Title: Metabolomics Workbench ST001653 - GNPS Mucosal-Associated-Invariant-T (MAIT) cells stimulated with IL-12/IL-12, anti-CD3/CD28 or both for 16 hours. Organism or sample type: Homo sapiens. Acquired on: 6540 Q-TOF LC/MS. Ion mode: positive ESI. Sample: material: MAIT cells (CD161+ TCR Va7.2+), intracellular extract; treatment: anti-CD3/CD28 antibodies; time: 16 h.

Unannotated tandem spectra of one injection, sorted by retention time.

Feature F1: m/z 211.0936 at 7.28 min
70.0660 : 45; 71.9994 : 2; 84.9609 : 24; 86.0964 : 25; 101.9388 : 100; 104.0268 : 4; 122.9701 : 34; 152.1938 : 4; 152.9792 : 63; 153.1315 : 4; 170.0242 : 16; 187.8622 : 35; 187.8942 : 5; 188.8303 : 3; 211.0966 : 12

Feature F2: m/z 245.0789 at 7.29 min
76.9272 : 73; 79.0270 : 9; 111.0115 : 46; 118.0643 : 29; 118.1179 : 12; 132.9395 : 71; 132.9750 : 6; 132.9951 : 5; 147.9199 : 24; 155.9948 : 14; 157.8704 : 62; 157.9153 : 6; 161.8928 : 81; 161.9635 : 5; 162.9039 : 100; 162.9580 : 11; 172.8568 : 10; 183.0566 : 27; 183.8332 : 7; 184.1695 : 25; 186.9915 : 70; 188.9045 : 35

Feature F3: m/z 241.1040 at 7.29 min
72.9353 : 53; 74.9307 : 11; 83.8671 : 14; 126.0523 : 81; 126.0854 : 8; 163.0485 : 31; 172.8621 : 51; 173.8567 : 13; 173.8723 : 5; 175.1514 : 3; 187.8619 : 100; 187.9226 : 8; 196.9963 : 25; 197.0183 : 3; 201.9076 : 9; 203.9744 : 42; 225.8665 : 45; 225.9119 : 2; 226.1426 : 35

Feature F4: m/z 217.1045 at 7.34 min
84.9595 : 63; 84.9988 : 6; 96.9595 : 22; 101.0588 : 16; 124.9742 : 16; 124.9866 : 7; 172.8597 : 100; 205.1500 : 14; 217.1046 : 95

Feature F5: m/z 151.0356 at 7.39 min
66.0188 : 100; 66.0519 : 5; 66.0659 : 3; 67.0024 : 18; 68.9326 : 3; 68.9817 : 65; 75.9363 : 5; 81.0349 : 16; 83.0132 : 44; 83.0504 : 3; 105.9528 : 10; 109.0736 : 26; 110.0043 : 10; 130.0621 : 9; 143.0735 : 8

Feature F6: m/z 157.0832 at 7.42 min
67.9256 : 6; 69.9336 : 17; 71.9288 : 28; 72.9861 : 100; 73.0230 : 5; 73.0455 : 3; 73.1074 : 6; 74.9298 : 20; 74.9965 : 2; 84.9603 : 8; 84.9861 : 18; 85.0117 : 2; 89.9667 : 2; 94.9647 : 58; 95.0172 : 2; 96.9589 : 7; 116.9757 : 40; 117.0085 : 3; 130.0642 : 12; 131.9183 : 4; 132.0792 : 15; 153.8244 : 3

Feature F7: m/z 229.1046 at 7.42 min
89.0449 : 18; 99.0017 : 75; 131.0822 : 74; 131.1172 : 6; 185.0868 : 36; 192.8577 : 8; 229.1032 : 100

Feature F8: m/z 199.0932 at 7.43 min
62.0613 : 100; 72.9350 : 23; 78.0225 : 10; 84.9592 : 61; 85.0011 : 4; 86.0579 : 45; 95.0699 : 19; 96.9599 : 16; 96.9716 : 9; 102.0894 : 73; 115.9782 : 38; 116.9741 : 34; 121.0649 : 26; 125.0258 : 39; 125.0542 : 4; 127.9010 : 17; 130.1570 : 10; 132.9756 : 22; 133.0232 : 3; 150.9989 : 24; 155.0295 : 40; 158.9460 : 18

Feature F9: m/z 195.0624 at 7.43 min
79.0525 : 100; 79.0890 : 9; 91.0528 : 40; 134.8881 : 38; 135.0985 : 12; 137.1516 : 25; 138.9631 : 65

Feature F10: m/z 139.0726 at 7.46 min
60.9858 : 14; 61.0088 : 2; 61.0245 : 1; 66.0332 : 10; 70.9415 : 14; 72.9372 : 25; 72.9706 : 2; 77.0396 : 8; 97.9682 : 100; 98.0234 : 2; 98.8969 : 6; 98.9350 : 6; 100.9303 : 25; 100.9747 : 1; 121.0388 : 29

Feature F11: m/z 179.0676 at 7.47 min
91.0529 : 13; 95.9733 : 81; 96.0256 : 2; 96.9734 : 71; 97.0162 : 2; 119.0472 : 46; 119.0915 : 3; 120.9537 : 100; 121.0051 : 3; 127.1000 : 3; 134.9067 : 28; 134.9373 : 3; 138.9633 : 37; 138.9953 : 4; 139.0124 : 2; 148.0626 : 16; 154.0023 : 4; 164.0793 : 5

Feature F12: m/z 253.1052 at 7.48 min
84.9593 : 100; 112.0779 : 42; 112.1381 : 2; 140.0680 : 9; 140.0935 : 2; 140.9719 : 8; 141.1467 : 2; 166.8966 : 26; 168.0994 : 33; 178.9063 : 13; 178.9923 : 25; 179.0590 : 1; 195.0604 : 19; 195.0963 : 3; 218.9868 : 60; 219.0639 : 3

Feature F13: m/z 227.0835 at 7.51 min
67.0537 : 69; 67.9338 : 43; 73.0608 : 17; 85.0626 : 83; 111.0430 : 39; 145.9091 : 29; 146.0430 : 12; 155.0793 : 11; 158.9732 : 100; 159.0302 : 8; 172.0660 : 47; 180.9325 : 23; 185.8818 : 53; 198.0327 : 13; 212.0270 : 81; 212.0714 : 8

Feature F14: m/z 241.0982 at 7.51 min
81.9949 : 100; 90.9092 : 16; 123.8992 : 11; 138.0906 : 25; 156.8650 : 32; 172.8614 : 58; 172.8865 : 7; 186.8557 : 54; 186.9132 : 5; 197.0358 : 61; 223.8735 : 40

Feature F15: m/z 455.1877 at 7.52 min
97.0278 : 49; 145.8371 : 4; 204.8971 : 43; 209.9421 : 25; 245.0773 : 67; 245.1465 : 4; 319.9270 : 20; 320.7572 : 54; 320.7985 : 9; 320.8296 : 3; 324.3748 : 26; 335.7643 : 49; 346.0172 : 15; 381.2544 : 4; 385.7215 : 42; 397.2016 : 5; 403.4246 : 15; 414.7730 : 37; 455.1856 : 100

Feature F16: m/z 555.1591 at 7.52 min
92.8979 : 9; 144.1330 : 7; 151.8512 : 5; 193.0264 : 100; 193.0908 : 3; 209.9570 : 10; 248.8780 : 31; 350.7735 : 14; 354.0193 : 9; 438.0445 : 21; 441.7300 : 42; 460.8980 : 5; 462.6920 : 19; 494.2737 : 13; 494.6952 : 15

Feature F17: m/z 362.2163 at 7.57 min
79.8727 : 6; 110.9623 : 7; 136.0625 : 28; 152.0542 : 100; 165.1286 : 5; 178.0709 : 61; 178.0977 : 9; 196.0551 : 19; 204.8914 : 15; 214.2078 : 10; 229.8349 : 9; 233.0370 : 2; 233.1281 : 43; 233.1698 : 6; 262.1270 : 16; 273.1161 : 29; 280.8565 : 21; 289.0129 : 11; 305.8353 : 67; 305.8780 : 10

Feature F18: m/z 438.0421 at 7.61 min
60.0540 : 11; 140.0132 : 13; 151.0432 : 12; 155.0234 : 43; 196.0438 : 35; 209.0513 : 23; 232.9590 : 28; 242.0325 : 18; 254.0082 : 40; 255.0411 : 20; 266.0435 : 11; 279.0568 : 19; 296.0729 : 17; 298.0585 : 16; 308.9945 : 28; 311.0232 : 19; 326.0072 : 19; 348.0074 : 19; 362.0379 : 12; 394.0189 : 22; 421.7904 : 12; 438.0399 : 100

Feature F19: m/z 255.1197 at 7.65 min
68.9641 : 30; 84.9602 : 100; 85.0083 : 4; 86.0574 : 47; 97.0663 : 48; 112.0058 : 16; 121.0764 : 29; 121.1090 : 2; 121.1547 : 7; 122.8702 : 8; 124.0458 : 20; 124.9647 : 16; 139.0368 : 37; 147.1019 : 29; 177.9992 : 7; 181.0456 : 17; 193.0861 : 12; 197.0775 : 28; 198.9310 : 62; 222.9618 : 5; 237.1212 : 43; 238.1110 : 17

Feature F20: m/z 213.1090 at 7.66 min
72.9959 : 37; 84.0489 : 10; 84.9575 : 22; 85.0640 : 56; 96.9594 : 31; 101.9337 : 54; 107.0584 : 61; 107.1061 : 4; 109.0618 : 100; 109.1048 : 6; 213.1067 : 31

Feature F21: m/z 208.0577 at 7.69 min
70.9573 : 62; 70.9928 : 5; 72.9350 : 10; 84.9580 : 32; 85.0396 : 82; 85.0598 : 15; 89.0562 : 68; 94.9566 : 23; 96.9600 : 100; 100.0741 : 95; 120.8635 : 9; 127.1001 : 15; 127.9575 : 46; 138.9625 : 19; 149.9073 : 66; 149.9579 : 5; 154.0067 : 12; 164.1019 : 41; 165.0202 : 38; 169.8134 : 14; 175.9123 : 15; 184.2062 : 5

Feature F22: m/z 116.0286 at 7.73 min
71.0849 : 51; 82.9792 : 59; 100.9434 : 100; 102.8452 : 33

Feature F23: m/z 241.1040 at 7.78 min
72.9357 : 38; 74.9315 : 70; 74.9694 : 3; 83.0842 : 10; 84.9588 : 100; 84.9952 : 3; 110.0608 : 11; 113.9633 : 14; 142.0507 : 28; 158.8934 : 22; 167.0695 : 9; 169.0173 : 41; 184.1694 : 8; 190.8716 : 42; 195.9741 : 8; 197.0664 : 4; 198.0181 : 20; 199.9959 : 52; 200.0481 : 5; 201.9880 : 47; 202.0333 : 5; 241.1023 : 6

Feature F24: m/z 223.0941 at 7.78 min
79.0545 : 7; 84.9578 : 61; 89.9388 : 27; 96.9357 : 100; 96.9583 : 40; 96.9910 : 3; 98.0993 : 24; 114.9454 : 57; 120.9436 : 25; 137.1150 : 11; 137.9602 : 21; 149.0280 : 9; 151.9205 : 10; 154.8938 : 73; 154.9320 : 6; 175.0869 : 7; 179.0702 : 49; 179.1288 : 2; 200.1388 : 22; 223.0918 : 22

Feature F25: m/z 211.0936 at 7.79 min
69.0418 : 13; 70.0652 : 43; 81.0431 : 42; 84.9588 : 100; 85.9434 : 41; 85.9738 : 4; 92.9673 : 27; 92.9921 : 3; 101.9408 : 21; 111.0626 : 13; 113.9393 : 27; 126.0942 : 47; 126.1171 : 11; 126.1369 : 4; 128.9856 : 5; 129.9535 : 37; 151.9205 : 30; 181.0658 : 7; 183.2122 : 6; 193.0484 : 46; 194.9652 : 6; 211.0948 : 26

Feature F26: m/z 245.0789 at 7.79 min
84.9581 : 74; 102.0890 : 100; 122.9763 : 24; 130.8878 : 49; 137.9646 : 71; 142.0840 : 41; 142.1061 : 12; 154.9424 : 76; 187.9478 : 76; 187.9945 : 7; 188.0183 : 7; 189.0215 : 9; 209.8259 : 26; 224.0078 : 67

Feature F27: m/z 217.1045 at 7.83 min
60.0425 : 5; 85.0636 : 31; 85.0911 : 3; 85.1172 : 1; 88.0739 : 13; 106.9477 : 8; 111.0540 : 2; 113.9073 : 12; 113.9544 : 1; 127.0758 : 19; 129.0216 : 20; 132.9424 : 5; 155.0886 : 9; 155.1096 : 2; 160.9127 : 9; 171.0285 : 10; 180.8466 : 3; 183.0470 : 2; 186.0214 : 11; 186.0586 : 1; 203.0494 : 2; 217.1026 : 100

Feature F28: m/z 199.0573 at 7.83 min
62.0589 : 40; 70.0377 : 5; 72.9349 : 6; 73.0144 : 4; 76.9270 : 8; 85.0670 : 44; 85.1058 : 1; 90.9675 : 27; 92.8996 : 40; 96.9588 : 16; 97.1093 : 6; 102.0899 : 100; 109.0623 : 39; 113.9640 : 35; 114.0231 : 2; 119.1420 : 4; 127.0531 : 22; 127.1305 : 6; 153.0712 : 25; 168.9118 : 6; 184.0679 : 3; 193.0082 : 19

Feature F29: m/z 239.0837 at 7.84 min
74.9303 : 18; 90.9009 : 17; 111.0459 : 42; 111.9092 : 19; 112.9689 : 56; 112.9902 : 12; 118.9199 : 100; 137.0228 : 33; 138.0917 : 23; 153.0224 : 76; 153.0583 : 7; 157.8848 : 5; 174.0379 : 73; 181.0664 : 14; 181.0854 : 5; 193.0380 : 35; 193.0800 : 5; 195.1838 : 13; 195.9693 : 57; 198.8529 : 61; 200.7961 : 7; 239.0840 : 19

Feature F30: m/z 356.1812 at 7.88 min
121.0587 : 8; 123.1461 : 15; 131.0437 : 26; 164.1060 : 24; 165.1102 : 19; 169.9922 : 11; 190.0845 : 44; 190.1280 : 5; 192.0985 : 100; 207.1178 : 57; 209.9177 : 21; 232.9821 : 71; 260.1843 : 6; 270.1332 : 29; 278.1481 : 10; 280.1331 : 22; 286.9842 : 42; 298.1340 : 24; 308.0366 : 32; 320.7981 : 34; 338.1699 : 18; 354.1765 : 8

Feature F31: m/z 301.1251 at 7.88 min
70.0650 : 100; 82.0744 : 55; 84.9604 : 65; 84.9892 : 6; 94.8993 : 47; 116.9486 : 28; 123.1178 : 60; 135.0547 : 35; 136.0614 : 67; 136.1268 : 2; 138.8845 : 20; 141.8528 : 11; 141.9581 : 53; 141.9912 : 6; 142.0057 : 3; 190.8635 : 22; 234.2330 : 12; 243.8303 : 18; 258.8945 : 35; 261.1321 : 8; 265.0167 : 46

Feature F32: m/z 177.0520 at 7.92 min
79.0517 : 79; 89.9654 : 4; 92.0384 : 35; 96.9368 : 84; 96.9654 : 12; 115.9397 : 51; 120.9529 : 100; 135.9549 : 40; 136.0664 : 6; 138.9618 : 55; 138.9994 : 3; 158.0590 : 66; 158.0925 : 8; 174.9375 : 23; 177.0498 : 80

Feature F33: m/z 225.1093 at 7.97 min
68.0222 : 45; 68.0632 : 3; 90.9749 : 94; 90.9968 : 18; 112.9681 : 32; 138.9802 : 100; 139.0406 : 4; 145.0300 : 86; 148.9185 : 48; 185.9304 : 75; 185.9736 : 4; 191.8493 : 17; 193.1229 : 14; 206.8900 : 84; 206.9481 : 3

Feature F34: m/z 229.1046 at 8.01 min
72.0793 : 23; 84.9598 : 100; 84.9906 : 7; 112.8960 : 45; 116.0697 : 47; 123.9052 : 49; 126.9842 : 85; 139.0732 : 43; 171.0605 : 84; 188.9677 : 43

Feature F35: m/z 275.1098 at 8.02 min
79.0524 : 37; 79.0757 : 4; 111.8911 : 28; 111.9133 : 5; 172.8573 : 19; 187.0573 : 8; 194.9041 : 15; 195.0428 : 4; 207.2386 : 11; 225.7704 : 14; 249.0994 : 5; 259.1159 : 100; 259.2062 : 3; 269.9445 : 3; 275.1068 : 56

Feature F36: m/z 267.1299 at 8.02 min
80.9464 : 20; 85.0405 : 6; 97.9685 : 15; 97.9890 : 5; 101.0582 : 69; 136.9296 : 36; 142.8168 : 7; 152.0592 : 13; 157.0037 : 11; 180.9920 : 41; 198.9281 : 21; 207.0906 : 24; 208.9900 : 100; 209.0507 : 5; 211.1088 : 37; 211.1393 : 7; 212.1291 : 14; 233.8589 : 58; 233.9035 : 7; 236.8514 : 40; 252.3165 : 15

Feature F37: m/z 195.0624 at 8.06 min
67.9334 : 100; 67.9724 : 7; 94.9587 : 40; 94.9885 : 6; 105.0323 : 94; 105.0665 : 7; 107.0744 : 24; 120.0630 : 18; 120.0887 : 24; 138.1242 : 48; 138.9630 : 33; 138.9771 : 15; 147.8903 : 27; 161.0586 : 25; 192.0924 : 23

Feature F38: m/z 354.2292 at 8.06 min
72.0792 : 35; 105.9531 : 13; 125.0938 : 31; 146.0717 : 60; 146.0936 : 11; 148.0513 : 53; 148.0671 : 31; 148.0873 : 100; 164.1079 : 53; 164.9291 : 41; 182.8836 : 30; 184.9566 : 40; 192.1349 : 16; 220.9118 : 20; 223.8267 : 19; 237.8074 : 38; 240.8823 : 23; 242.0289 : 32; 254.0996 : 12; 275.8793 : 21; 302.8640 : 15; 310.1600 : 15

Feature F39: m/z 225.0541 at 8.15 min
82.9790 : 40; 84.9616 : 100; 97.9514 : 10; 118.9097 : 25; 124.9636 : 31; 181.0526 : 39; 185.8801 : 17; 185.9014 : 3; 189.0228 : 42; 209.0450 : 25

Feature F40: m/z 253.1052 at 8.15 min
66.0632 : 19; 82.0199 : 82; 84.9581 : 51; 95.0579 : 100; 95.1005 : 5; 96.9188 : 46; 99.0434 : 38; 121.0145 : 83; 149.0935 : 90; 160.0601 : 18; 170.9281 : 16; 193.8670 : 96; 193.9178 : 6; 248.0627 : 7

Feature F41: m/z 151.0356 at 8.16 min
66.0184 : 100; 68.0165 : 38; 68.9821 : 63; 69.0224 : 5; 70.9799 : 70; 78.0331 : 100; 78.0795 : 5; 107.0342 : 26; 110.0099 : 23; 122.9661 : 70; 122.9995 : 6; 137.0812 : 71; 137.1151 : 9; 137.1393 : 4

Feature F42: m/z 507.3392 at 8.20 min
184.1689 : 100; 184.2303 : 4; 257.0689 : 12; 266.0159 : 10; 313.1400 : 13; 321.9100 : 12; 335.8946 : 13; 337.9149 : 6; 365.8747 : 24; 365.9598 : 2; 373.8427 : 53; 373.9448 : 3; 384.1202 : 20; 386.9033 : 10; 449.7243 : 13; 453.6994 : 31; 453.7420 : 6; 502.4480 : 3; 507.3326 : 37

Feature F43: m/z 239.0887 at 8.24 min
68.0496 : 2; 70.9784 : 2; 72.9351 : 5; 80.9473 : 3; 89.0589 : 2; 95.0485 : 6; 96.0793 : 16; 120.0794 : 7; 138.0913 : 100; 138.1539 : 2; 139.0035 : 2; 148.0755 : 6; 148.8142 : 2; 156.8868 : 3; 160.8365 : 2; 176.1067 : 9; 184.0962 : 15; 194.1125 : 6; 201.9144 : 6; 222.9163 : 4; 224.1255 : 17; 239.0887 : 5

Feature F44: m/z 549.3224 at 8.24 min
84.0823 : 17; 141.1374 : 27; 153.1030 : 22; 190.9757 : 20; 226.9510 : 19; 245.1254 : 15; 263.1440 : 19; 263.9472 : 10; 286.9617 : 14; 315.1233 : 17; 409.8891 : 9; 427.4861 : 27; 459.9317 : 27; 461.2209 : 100; 462.2259 : 67; 464.7193 : 30; 478.2419 : 22; 488.0798 : 14; 505.2735 : 15; 506.2707 : 12; 534.1899 : 13; 549.3228 : 24

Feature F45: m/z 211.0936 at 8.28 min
77.0152 : 52; 77.9420 : 15; 84.9564 : 18; 95.0479 : 67; 101.9438 : 39; 101.9688 : 5; 107.0150 : 57; 107.0410 : 6; 108.0803 : 55; 122.9665 : 93; 122.9871 : 19; 123.0303 : 6; 126.0145 : 63; 126.0348 : 100; 126.0814 : 5; 127.9639 : 22; 151.9799 : 25; 152.9796 : 41; 153.0346 : 57; 153.1082 : 31; 154.9842 : 28; 180.9269 : 22

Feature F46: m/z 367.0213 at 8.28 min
70.0658 : 75; 70.0901 : 7; 91.0085 : 7; 93.0683 : 79; 93.0959 : 9; 168.0347 : 78; 198.0069 : 68; 198.0472 : 9; 208.0939 : 40; 208.8796 : 30; 215.0183 : 13; 226.0217 : 14; 246.8720 : 64; 247.8347 : 100; 286.1443 : 9; 314.2122 : 93; 323.2477 : 18; 332.3982 : 23; 334.0396 : 61; 334.8022 : 40; 350.1344 : 40; 352.1368 : 46

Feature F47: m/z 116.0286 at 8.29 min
60.9854 : 100; 61.0150 : 5; 61.0469 : 1; 72.0795 : 35; 72.1031 : 5; 72.9858 : 32; 75.0003 : 33; 75.0266 : 3; 86.0174 : 41; 86.0606 : 3

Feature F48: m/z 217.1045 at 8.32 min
61.9883 : 5; 84.9959 : 11; 90.9003 : 11; 93.0589 : 36; 93.1060 : 2; 101.0577 : 22; 108.9176 : 4; 128.1400 : 3; 141.8987 : 4; 143.1272 : 6; 144.0808 : 10; 155.0842 : 14; 159.9501 : 22; 159.9782 : 3; 160.0048 : 2; 217.1037 : 100

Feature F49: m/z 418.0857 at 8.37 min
80.9466 : 59; 80.9741 : 6; 85.0401 : 61; 85.0822 : 4; 98.0945 : 64; 110.0813 : 42; 110.1028 : 5; 141.9582 : 45; 155.1139 : 7; 166.1268 : 23; 203.0296 : 100; 203.0851 : 7; 203.7724 : 13; 247.1693 : 17; 325.8950 : 54; 325.9660 : 3; 326.0287 : 37; 358.9032 : 36; 358.9449 : 5; 374.2202 : 26; 374.2713 : 3; 401.1845 : 9

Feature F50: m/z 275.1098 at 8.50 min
70.0651 : 6; 84.0824 : 1; 100.9920 : 3; 101.0016 : 2; 109.0655 : 3; 113.0403 : 2; 125.0400 : 3; 145.0165 : 6; 146.0192 : 2; 164.0678 : 2; 177.0170 : 1; 189.0438 : 5; 190.0470 : 3; 191.1196 : 1; 205.1062 : 1; 217.1042 : 22; 218.1060 : 1; 230.0108 : 4; 233.0731 : 7; 234.0597 : 2; 259.1185 : 2; 275.1102 : 100

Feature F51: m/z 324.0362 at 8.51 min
67.0019 : 9; 70.0646 : 10; 90.9766 : 20; 94.0262 : 28; 96.0404 : 8; 100.9920 : 19; 109.0262 : 12; 145.0176 : 22; 146.0191 : 12; 166.9995 : 12; 189.0442 : 17; 190.0468 : 19; 214.0461 : 16; 233.0663 : 14; 234.0736 : 20; 237.1190 : 8; 266.0745 : 11; 278.0999 : 28; 281.0877 : 17; 309.1060 : 9; 320.0578 : 8; 324.0352 : 100

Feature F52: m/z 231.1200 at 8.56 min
103.9772 : 6; 112.8984 : 1; 118.0190 : 46; 118.0723 : 4; 118.0850 : 10; 133.0527 : 17; 135.0622 : 18; 135.1058 : 3; 145.0456 : 24; 145.0975 : 1; 147.9196 : 10; 151.0319 : 13; 153.0474 : 31; 156.0628 : 14; 161.1076 : 21; 174.2098 : 3; 178.8263 : 5; 186.9390 : 14; 205.2203 : 9; 205.2358 : 4; 214.0905 : 3; 231.1194 : 100

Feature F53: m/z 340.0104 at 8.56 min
120.0906 : 16; 148.0950 : 21; 150.0733 : 43; 197.9749 : 11; 200.0105 : 32; 201.9606 : 100; 202.0072 : 6; 204.8306 : 49; 204.8668 : 5; 220.1847 : 20; 251.0305 : 12

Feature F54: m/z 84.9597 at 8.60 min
65.8090 : 100; 76.1245 : 94

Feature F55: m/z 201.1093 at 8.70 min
81.0686 : 13; 85.0657 : 15; 85.0842 : 2; 94.0483 : 2; 99.0822 : 24; 99.1211 : 2; 102.0910 : 100; 102.1222 : 6; 122.9667 : 12; 156.8859 : 15; 162.1026 : 12; 162.1419 : 1

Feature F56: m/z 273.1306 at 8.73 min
88.0376 : 6; 107.9054 : 4; 111.9564 : 5; 118.0848 : 8; 123.9941 : 9; 125.0260 : 3; 160.8717 : 3; 166.9990 : 9; 179.0633 : 4; 183.0661 : 2; 190.1031 : 3; 197.0753 : 6; 213.0844 : 5; 215.0882 : 100; 215.1458 : 3; 215.2465 : 1; 215.9200 : 2; 216.0932 : 15; 217.1022 : 10; 238.8512 : 2; 273.1299 : 21

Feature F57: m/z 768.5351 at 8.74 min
184.1688 : 22; 184.2260 : 1; 302.2003 : 2; 385.2670 : 3; 386.2712 : 4; 467.3378 : 4; 468.7810 : 3; 471.0058 : 2; 532.3618 : 2; 555.6337 : 2; 560.9183 : 3; 676.8584 : 4; 724.6146 : 2; 724.6993 : 2; 726.2524 : 1; 728.2438 : 6; 729.6038 : 2; 729.7100 : 2; 747.1083 : 5; 751.2585 : 5; 751.2845 : 2; 768.5358 : 100

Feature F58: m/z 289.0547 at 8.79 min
80.0485 : 6; 90.9781 : 14; 91.0397 : 18; 112.9657 : 31; 116.9595 : 88; 128.0685 : 99; 128.1038 : 11; 128.1221 : 6; 129.8780 : 71; 160.0025 : 100; 160.0422 : 7; 160.0620 : 10; 179.1123 : 42; 181.0805 : 34; 181.1086 : 3; 215.0295 : 58; 215.0947 : 4; 224.1794 : 14

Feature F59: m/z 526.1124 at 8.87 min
70.0642 : 16; 119.9208 : 3; 175.0311 : 7; 211.0920 : 2; 293.0314 : 5; 295.0187 : 4; 360.2917 : 2; 377.4091 : 2; 386.2738 : 3; 390.3466 : 2; 394.0611 : 5; 434.8256 : 13; 436.9225 : 5; 447.9340 : 5; 454.0757 : 8; 455.1877 : 7; 464.8203 : 5; 465.0763 : 6; 469.0899 : 3; 473.8098 : 2; 523.3924 : 2; 526.1118 : 100

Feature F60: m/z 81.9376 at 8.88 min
70.1484 : 10; 76.4871 : 13; 76.6657 : 5; 77.4384 : 2; 78.4146 : 5; 79.6568 : 5; 81.9357 : 100

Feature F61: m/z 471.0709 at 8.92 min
72.0201 : 1; 95.0341 : 3; 112.8929 : 1; 136.0578 : 1; 186.1855 : 1; 198.0524 : 1; 216.1221 : 4; 230.0578 : 2; 242.8839 : 4; 243.2045 : 1; 246.0201 : 2; 278.9979 : 5; 283.0715 : 3; 292.1482 : 1; 328.7749 : 1; 328.9457 : 3; 357.3684 : 3; 378.7018 : 2; 389.7016 : 2; 412.9054 : 2; 455.0356 : 1; 471.0709 : 100

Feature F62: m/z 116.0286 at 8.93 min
60.9856 : 66; 61.0305 : 3; 61.0578 : 7; 69.0686 : 17; 86.0161 : 100; 86.0450 : 8; 86.0641 : 5; 88.9702 : 6; 90.9021 : 32; 91.0541 : 89; 91.0947 : 5

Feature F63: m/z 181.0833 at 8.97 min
69.0542 : 2; 83.0476 : 8; 95.9733 : 12; 97.9448 : 4; 97.9682 : 100; 98.0234 : 1; 99.0417 : 4; 100.9319 : 3; 101.9298 : 2; 108.9781 : 6; 119.9167 : 8; 119.9386 : 1; 122.9471 : 9; 164.1071 : 11
